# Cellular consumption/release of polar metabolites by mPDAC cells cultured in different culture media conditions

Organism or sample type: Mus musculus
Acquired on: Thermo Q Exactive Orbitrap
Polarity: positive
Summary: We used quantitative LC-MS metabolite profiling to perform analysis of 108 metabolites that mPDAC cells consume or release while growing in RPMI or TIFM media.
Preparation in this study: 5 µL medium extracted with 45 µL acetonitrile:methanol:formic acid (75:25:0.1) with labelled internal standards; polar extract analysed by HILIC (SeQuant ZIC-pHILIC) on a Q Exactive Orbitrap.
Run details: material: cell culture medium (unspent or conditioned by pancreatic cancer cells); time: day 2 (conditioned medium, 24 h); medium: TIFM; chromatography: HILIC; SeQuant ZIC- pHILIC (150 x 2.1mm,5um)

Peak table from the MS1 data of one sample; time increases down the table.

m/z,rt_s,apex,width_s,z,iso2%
558.510,112,3.6e5,6,-,-
119.329,112,3.5e5,11,-,-
82.513,112,3.3e5,9,-,-
92.304,112,3.1e5,6,-,-
107.608,112,2.8e5,13,-,-
264.961,112,2.8e5,14,-,-
774.599,112,2.8e5,9,-,-
113.241,112,2.7e5,24,-,-
89.217,112,2.6e5,22,-,-
85.261,112,2.3e5,6,-,-
672.669,113,9.1e5,14,-,-
91.855,113,8.7e5,15,-,-
536.167,113,8.4e5,12,-,-
638.052,113,8.4e5,26,-,-
894.702,113,8.3e5,14,-,-
836.616,113,8.2e5,14,1,-
652.542,113,7.3e5,28,-,-
758.222,113,7.2e5,13,-,-
526.433,113,6.3e5,15,-,-
795.773,113,5.7e5,22,-,-
351.331,113,5.6e5,17,-,-
88.519,113,5.4e5,11,-,-
838.631,113,5.4e5,16,-,-
806.570,113,5.3e5,15,-,-
91.407,113,5.0e5,13,-,-
546.402,113,4.9e5,14,-,-
752.636,113,4.6e5,12,-,-
373.312,113,4.3e5,21,-,-
88.741,113,4.2e5,19,-,-
86.626,113,4.0e5,14,-,-
408.369,113,4.0e5,26,-,-
758.570,113,3.9e5,20,-,-
389.113,113,3.9e5,13,-,-
79.288,113,3.8e5,23,-,-
846.684,113,3.8e5,11,-,-
79.510,113,3.5e5,29,-,-
192.272,113,3.4e5,23,-,-
72.813,113,3.3e5,9,-,-
88.631,113,3.3e5,7,-,-
634.454,113,3.3e5,9,-,-
